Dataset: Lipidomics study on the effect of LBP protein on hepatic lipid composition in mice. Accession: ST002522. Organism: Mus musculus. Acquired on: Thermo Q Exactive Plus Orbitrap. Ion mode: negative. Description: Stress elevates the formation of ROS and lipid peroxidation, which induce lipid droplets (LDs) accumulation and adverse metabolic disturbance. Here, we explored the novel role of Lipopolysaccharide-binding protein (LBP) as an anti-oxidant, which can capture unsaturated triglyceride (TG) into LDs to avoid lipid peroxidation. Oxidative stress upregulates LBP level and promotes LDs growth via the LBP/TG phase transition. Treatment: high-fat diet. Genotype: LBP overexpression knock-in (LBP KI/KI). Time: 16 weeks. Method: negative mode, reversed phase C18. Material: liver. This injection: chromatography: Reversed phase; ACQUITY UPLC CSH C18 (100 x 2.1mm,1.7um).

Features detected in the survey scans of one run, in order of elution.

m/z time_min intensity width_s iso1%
796.559 11.21 9.5e4 6 -
385.936 11.21 3.7e4 29 -
965.614 11.25 1.5e5 6 -
1537.869 11.25 1.2e5 6 -
209.116 11.25 3.6e4 15 -
1207.710 11.28 2.7e5 10 65
702.541 11.28 1.5e5 7 44
870.619 11.28 1.2e5 8 -
1275.697 11.28 8.1e4 12 91
861.582 11.28 6.4e4 8 -
820.614 11.28 5.6e4 6 -
214.013 11.28 3.7e4 21 -
752.556 11.30 2.5e5 7 38
939.597 11.30 2.3e5 7 56
793.594 11.30 1.1e5 7 -
1007.586 11.30 1.1e5 7 65
778.571 11.30 1.0e5 6 -
984.552 11.30 9.4e4 8 -
361.161 11.30 8.9e4 11 -
1166.519 11.30 7.3e4 10 93
952.549 11.30 7.1e4 6 -
1042.517 11.30 5.6e4 6 -
1182.494 11.30 5.5e4 8 -
743.601 11.30 5.1e4 6 -
202.938 11.30 4.4e4 65 -
299.000 11.30 4.2e4 20 -
299.959 11.30 4.0e4 19 -
231.869 11.30 3.7e4 17 -
207.101 11.30 3.5e4 37 -
962.560 11.32 3.0e5 8 64
1104.551 11.32 2.7e5 8 53
728.555 11.32 2.6e5 7 38
208.151 11.32 2.5e5 7 -
958.548 11.32 2.3e5 8 49
1030.548 11.32 2.1e5 8 54
978.532 11.32 2.0e5 7 55
1098.534 11.32 1.8e5 8 42
916.565 11.32 1.5e5 8 90
849.592 11.32 1.5e5 8 49
1046.521 11.32 1.4e5 8 67
756.550 11.32 1.4e5 7 -
914.508 11.32 1.4e5 7 51
884.566 11.32 1.3e5 8 -
1500.906 11.32 1.2e5 7 83
208.401 11.32 1.2e5 8 -
1026.536 11.32 1.2e5 8 57
208.157 11.32 1.1e5 7 -
1114.508 11.32 1.1e5 8 56
908.635 11.32 1.0e5 6 -
946.581 11.32 1.0e5 8 -
974.532 11.32 8.8e4 8 -
1019.536 11.32 8.0e4 6 -
1014.569 11.32 7.1e4 10 -
982.498 11.32 6.4e4 6 -
225.148 11.32 6.3e4 11 -
1094.523 11.32 6.0e4 10 -
289.883 11.32 5.2e4 65 -
1162.507 11.32 4.8e4 12 -
658.396 11.32 4.2e4 8 -
292.043 11.32 4.2e4 61 -
201.939 11.32 4.0e4 43 -
513.376 11.32 3.8e4 39 -
271.153 11.32 3.7e4 53 -
253.179 11.32 3.7e4 10 -
273.133 11.32 3.6e4 42 -
818.566 11.35 1.9e5 6 40
1172.537 11.35 1.0e5 11 76
772.582 11.35 1.0e5 8 51
985.560 11.35 9.9e4 10 -
1053.548 11.35 9.8e4 11 -
493.239 11.35 9.1e4 12 -
1052.538 11.35 6.5e4 8 -
486.349 11.35 6.4e4 28 -
297.205 11.35 5.5e4 21 -
271.005 11.35 5.4e4 11 -
1234.510 11.35 4.2e4 7 -
1088.513 11.35 4.1e4 8 -
327.252 11.35 4.0e4 18 -
527.356 11.35 3.7e4 29 -
950.606 11.37 1.7e5 6 41
930.540 11.37 9.3e4 6 -
214.950 11.37 6.1e4 79 -
390.903 11.37 5.0e4 17 -
1018.593 11.37 4.7e4 7 -
254.937 11.37 4.3e4 68 -
346.016 11.37 4.0e4 18 -
768.550 11.39 3.0e5 7 42
923.643 11.39 2.2e5 7 60
991.631 11.39 9.4e4 6 -
506.333 11.39 4.1e4 51 -
836.537 11.42 7.5e4 6 -
215.064 11.42 5.0e4 30 -
742.535 11.42 3.7e4 12 -
926.606 11.44 2.7e5 8 51
897.628 11.44 1.5e5 7 -
994.593 11.44 1.3e5 7 57
1062.580 11.44 6.0e4 12 -
1033.603 11.44 4.4e4 6 -
1130.567 11.44 3.5e4 10 -
848.590 11.44 3.5e4 12 -
215.028 11.46 4.3e4 64 -
494.615 11.46 4.1e4 24 -
288.935 11.51 8.1e4 196 -
718.852 11.51 7.6e4 57 -
550.860 11.51 4.3e4 55 -
776.556 11.53 2.9e5 7 49
681.508 11.53 2.2e5 7 39
728.556 11.53 2.1e5 7 53
1211.744 11.53 1.9e5 10 55
1233.726 11.53 6.8e4 10 56
844.544 11.53 5.7e4 6 -
680.511 11.53 5.0e4 8 -
384.873 11.53 4.2e4 54 -
454.844 11.53 3.6e4 11 -
718.536 11.56 2.9e5 7 40
304.912 11.56 1.1e5 234 -
634.821 11.56 5.3e4 57 -
712.834 11.56 4.1e4 51 -
627.529 11.58 2.0e5 7 47
239.948 11.58 1.6e5 5 -
225.896 11.58 1.1e5 5 -
566.834 11.58 6.0e4 62 -
678.526 11.58 5.2e4 7 -
707.524 11.60 1.5e5 7 57
752.556 11.60 7.6e4 8 -
587.687 11.60 4.3e4 22 -
214.953 11.63 4.1e4 11 -
341.268 11.63 3.9e4 75 -
948.513 11.65 2.9e5 7 42
770.567 11.65 2.8e5 13 55
802.510 11.65 1.1e5 7 -
838.554 11.65 1.0e5 8 -
942.496 11.65 9.4e4 5 37
870.497 11.65 8.8e4 7 -
874.509 11.65 7.6e4 7 60
1010.483 11.65 6.7e4 5 -
820.582 11.65 6.4e4 6 -
958.468 11.65 5.5e4 5 -
938.483 11.65 5.4e4 7 -
1026.456 11.65 5.1e4 6 -
890.481 11.65 4.9e4 7 -
906.541 11.65 4.2e4 8 -
1016.501 11.67 1.6e5 7 44
1084.484 11.67 7.4e4 8 -
1152.474 11.67 4.6e4 5 -
1078.470 11.67 4.5e4 6 -
586.686 11.67 3.9e4 17 -
1174.286 11.69 2.6e5 7 99
1173.284 11.69 2.2e5 6 -
223.027 11.69 1.8e5 6 -
862.554 11.69 1.5e5 6 50
239.058 11.69 1.5e5 6 -
1163.257 11.69 1.2e5 6 86
826.637 11.69 1.1e5 6 -
662.570 11.69 9.5e4 8 41
313.076 11.69 8.3e4 6 -
930.542 11.69 6.5e4 6 -
526.865 11.69 4.8e4 50 -
604.806 11.69 3.8e4 17 -
492.614 11.69 3.5e4 26 -
908.545 11.69 3.5e4 6 -
790.593 11.72 2.1e5 7 41
636.554 11.72 2.0e5 7 38
744.477 11.72 1.5e5 8 76
456.858 11.72 1.0e5 237 -
626.525 11.72 9.6e4 7 -
440.886 11.72 9.4e4 172 -
652.541 11.72 4.7e4 7 -
718.461 11.74 2.7e5 7 49
882.529 11.74 2.0e5 8 44
868.605 11.74 8.9e4 6 -
805.641 11.74 6.3e4 6 -
653.545 11.74 5.5e4 7 -
817.610 11.74 5.3e4 6 -
779.575 11.74 4.7e4 6 -
232.913 11.74 4.1e4 58 -
1618.871 11.76 7.5e4 7 94
906.630 11.76 6.5e4 6 -
885.546 11.76 4.4e4 30 -
222.982 11.76 4.1e4 124 -
839.558 11.76 3.8e4 17 -
314.931 11.76 3.6e4 57 -
1550.884 11.79 1.6e5 7 95
875.681 11.81 9.6e4 7 50
644.847 11.81 5.3e4 55 -
1047.619 11.81 4.0e4 5 -
911.644 11.83 1.5e5 8 48
884.635 11.83 1.2e5 7 -
979.632 11.83 8.7e4 5 56
420.903 11.83 5.4e4 62 -
562.821 11.85 3.7e4 33 -
849.666 11.88 1.2e5 7 50
846.618 11.88 1.1e5 7 56
1279.820 11.88 1.1e5 5 65
1161.729 11.88 4.7e4 11 -
316.885 11.88 4.3e4 58 -
885.629 11.90 2.6e5 8 53
802.572 11.90 1.9e5 7 55
953.615 11.90 1.5e5 7 43
1263.825 11.90 1.1e5 7 77
